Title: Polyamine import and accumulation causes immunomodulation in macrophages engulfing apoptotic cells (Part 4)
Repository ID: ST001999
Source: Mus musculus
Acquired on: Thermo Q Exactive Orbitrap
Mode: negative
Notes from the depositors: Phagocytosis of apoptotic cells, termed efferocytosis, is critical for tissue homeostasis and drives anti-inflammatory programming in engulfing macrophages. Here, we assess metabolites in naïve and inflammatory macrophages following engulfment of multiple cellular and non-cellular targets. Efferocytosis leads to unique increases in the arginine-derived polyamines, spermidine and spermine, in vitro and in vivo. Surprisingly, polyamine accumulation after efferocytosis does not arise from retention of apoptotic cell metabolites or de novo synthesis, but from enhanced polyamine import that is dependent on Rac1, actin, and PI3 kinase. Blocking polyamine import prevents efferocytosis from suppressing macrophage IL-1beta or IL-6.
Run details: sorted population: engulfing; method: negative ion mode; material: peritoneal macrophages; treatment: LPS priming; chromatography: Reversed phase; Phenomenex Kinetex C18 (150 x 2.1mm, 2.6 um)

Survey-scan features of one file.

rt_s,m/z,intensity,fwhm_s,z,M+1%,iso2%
198,305.126,2.3e4,33,-,-,-
198,146.009,2.0e4,13,-,-,-
198,162.053,1.9e4,78,-,-,-
198,203.093,1.9e4,27,-,-,-
198,115.005,1.8e4,16,-,-,-
198,156.006,1.8e4,5,-,-,-
198,149.022,1.6e4,11,-,-,-
198,105.027,1.4e4,12,-,-,-
198,137.022,2.4e4,47,-,-,-
198,212.068,2.2e4,50,-,-,-
198,114.029,1.6e4,9,-,-,-
199,160.025,2.6e4,52,-,-,-
199,68.994,1.9e4,6,-,-,-
199,222.078,1.6e4,4,-,-,-
199,131.060,1.4e4,2,-,-,-
199,175.098,1.2e4,3,-,-,-
199,123.030,1.6e5,59,-,-,-
199,155.035,1.5e5,57,-,-,-
199,173.046,1.5e5,82,-,-,-
199,135.019,1.4e5,55,-,-,-
199,198.077,1.4e5,83,1,12,-
199,115.013,1.4e5,65,-,-,-
199,109.998,1.4e5,55,-,-,-
199,188.057,1.1e5,82,-,-,-
199,121.014,1.1e5,57,-,-,-
199,160.910,1.0e5,50,-,-,-
199,100.014,7.4e4,52,-,-,-
199,131.043,6.6e4,84,-,-,-
199,123.038,5.7e4,63,-,-,-
199,238.084,5.3e4,57,-,-,-
199,228.099,3.9e4,59,-,-,-
199,187.081,3.6e4,38,-,-,-
199,148.070,3.5e4,83,-,-,-
199,125.993,3.0e4,52,-,-,-
199,209.057,2.5e4,56,-,-,-
199,216.052,2.2e4,57,-,-,-
199,168.040,2.0e4,9,-,-,-
199,192.052,1.9e4,10,-,-,-
199,195.067,1.6e4,8,-,-,-
199,267.111,1.5e4,7,-,-,-
199,244.083,1.3e4,3,-,-,-
200,76.986,4.3e4,54,-,-,-
200,140.024,3.6e4,50,-,-,-
200,142.025,2.7e4,34,-,-,-
200,182.949,1.5e4,2,-,-,-
200,241.120,1.3e4,5,-,-,-
200,89.013,1.7e5,57,-,-,-
200,158.910,1.1e5,51,-,-,-
200,153.040,2.3e4,64,-,-,-
200,82.003,1.6e4,9,-,-,-
200,176.065,1.4e4,4,-,-,-
201,174.041,7.2e4,59,-,-,-
201,139.014,4.1e4,57,-,-,-
201,204.052,2.7e4,37,-,-,-
201,133.027,2.5e4,50,-,-,-
201,235.073,1.6e4,7,-,-,-
201,174.049,1.5e4,7,-,-,-
201,167.056,1.4e4,4,-,-,-
201,118.023,2.7e4,55,-,-,-
201,230.068,2.3e4,50,-,-,-
201,97.027,1.8e4,22,-,-,-
201,140.001,1.6e4,5,-,-,-
201,110.998,1.6e4,3,-,-,-
201,95.006,1.4e4,4,-,-,-
202,78.021,1.4e4,4,-,-,-
202,119.007,3.9e4,52,-,-,-
202,132.032,2.0e4,9,-,-,-
203,120.031,2.7e4,53,-,-,-
203,124.039,1.8e4,42,-,-,-
203,159.041,1.7e4,9,-,-,-
203,124.058,1.4e4,7,-,-,-
204,143.106,1.8e4,12,-,-,-
204,199.081,1.3e4,4,-,-,-
204,128.011,5.0e4,45,-,-,-
204,117.008,4.1e4,41,-,-,-
204,132.006,3.8e4,50,-,-,-
204,125.017,2.1e4,54,-,-,-
204,257.115,1.7e4,7,-,-,-
204,154.040,1.7e4,19,-,-,-
204,265.095,1.5e4,4,-,-,-
204,222.078,1.4e4,2,-,-,-
204,254.079,1.3e4,3,-,-,-
204,114.029,1.1e4,2,-,-,-
205,132.030,4.6e4,56,-,-,-
205,250.084,3.0e4,39,-,-,-
205,105.032,2.9e4,52,-,-,-
205,116.931,2.3e4,11,-,-,-
205,293.126,2.1e4,57,-,-,-
205,185.070,1.4e4,3,-,-,-
205,184.062,1.5e5,82,1,12,-
205,186.041,6.1e4,56,-,-,-
205,176.057,6.0e4,82,-,-,-
205,176.045,3.7e4,63,-,-,-
205,189.088,2.6e4,62,-,-,-
205,149.054,2.3e4,80,-,-,-
205,249.089,1.8e4,10,-,-,-
205,190.061,1.4e4,3,-,-,-
205,93.021,1.2e4,2,-,-,-
205,94.924,1.4e4,3,-,-,-
206,134.011,1.8e4,3,-,-,-
206,137.071,1.4e4,5,-,-,-
206,148.001,1.2e4,2,-,-,-
206,108.055,1.9e5,97,-,-,-
206,142.015,6.5e4,52,-,-,-
206,135.038,5.0e4,58,-,-,-
206,128.024,3.8e4,55,-,-,-
206,133.003,3.3e4,52,-,-,-
206,116.933,2.5e4,3,-,-,-
206,178.025,2.2e4,9,-,-,-
206,156.007,2.1e4,8,-,-,-
206,154.027,1.7e4,5,-,-,-
206,194.046,1.6e4,2,-,-,-
207,133.014,1.5e5,56,-,-,-
207,225.089,1.3e5,83,1,12,-
207,102.008,1.3e5,52,-,-,-
207,106.003,1.1e5,49,-,-,-
207,163.025,9.5e4,56,-,-,-
207,79.016,9.4e4,52,-,-,-
207,211.073,9.3e4,62,-,-,-
207,202.072,8.2e4,83,-,-,-
207,162.030,7.6e4,55,-,-,-
207,114.008,5.9e4,3,-,-,-
207,185.046,5.0e4,61,-,-,-
207,144.043,4.7e4,7,-,-,-
207,197.057,4.6e4,56,-,-,-
207,215.068,3.6e4,59,-,-,-
207,109.014,3.5e4,53,-,-,-
207,152.009,3.1e4,33,-,-,-
207,81.008,3.0e4,42,-,-,-
207,190.036,2.5e4,54,-,-,-
207,168.040,2.4e4,25,-,-,-
207,170.010,2.1e4,52,-,-,-
207,254.115,2.1e4,29,-,-,-
207,147.006,2.0e4,8,-,-,-
207,148.033,1.9e4,56,-,-,-
207,235.073,1.7e4,2,-,-,-
207,150.030,1.5e5,80,-,-,-
207,80.024,1.4e5,90,-,-,-
207,146.054,1.3e5,81,-,-,-
207,160.062,1.2e5,83,-,-,-
207,99.990,1.2e5,56,-,-,-
207,187.073,9.5e4,82,-,-,-
207,169.051,8.2e4,76,-,-,-
207,148.014,7.9e4,55,-,-,-
207,103.016,7.4e4,51,-,-,-
207,157.014,6.8e4,52,-,-,-
207,613.559,6.6e4,3,1,44,-
207,214.073,5.9e4,82,-,-,-
207,189.041,4.9e4,46,-,-,-
207,140.009,4.8e4,53,-,-,-
207,379.252,3.9e4,3,-,-,-
207,567.534,3.8e4,2,-,-,-
207,123.006,3.5e4,51,-,-,-
207,264.100,3.5e4,59,-,-,-
207,134.046,3.4e4,47,-,-,-
207,92.013,3.0e4,48,-,-,-
207,214.092,2.5e4,58,-,-,-
207,217.083,2.3e4,82,-,-,-
207,210.041,2.1e4,8,-,-,-
207,160.033,2.1e4,16,-,-,-
207,195.067,1.4e4,4,-,-,-
207,155.045,1.3e4,3,-,-,-
207,182.046,7.2e4,61,-,-,-
207,82.016,6.5e4,50,-,-,-
207,165.041,5.8e4,83,-,-,-
207,329.269,4.1e4,3,-,-,-
207,179.020,2.2e4,58,-,-,-
207,78.021,1.5e4,5,-,-,-
207,214.109,1.5e4,12,-,-,-
208,106.016,6.5e4,52,-,-,-
208,226.073,2.5e4,82,-,-,-
208,144.042,4.9e4,1,-,-,-
208,109.022,3.6e4,57,-,-,-
208,159.049,2.4e4,53,-,-,-
209,199.081,1.8e4,6,-,-,-
209,110.998,1.7e4,3,-,-,-
209,265.147,1.9e4,16,-,-,-
209,192.052,1.7e4,12,-,-,-
209,214.084,1.3e4,4,-,-,-
210,154.024,3.2e4,63,-,-,-
210,201.041,2.4e4,47,-,-,-
210,160.038,1.9e4,32,-,-,-
210,120.043,5.5e4,83,-,-,-
210,115.005,2.0e4,3,-,-,-
210,270.110,1.6e4,3,-,-,-
210,173.065,4.3e4,58,-,-,-
210,199.062,2.7e4,65,-,-,-
210,85.998,2.7e4,32,-,-,-
210,70.011,2.1e4,56,-,-,-
210,94.924,1.9e4,10,-,-,-
210,124.039,1.8e4,15,-,-,-
211,121.058,5.7e4,89,-,-,-
211,180.030,1.6e4,24,-,-,-
211,157.122,1.7e4,6,-,-,-
211,156.065,1.7e4,18,-,-,-
211,129.019,2.9e4,51,-,-,-
211,96.027,1.8e4,2,-,-,-
211,122.023,1.7e4,10,-,-,-
211,155.045,1.4e4,3,-,-,-
212,133.998,1.9e5,53,-,-,-
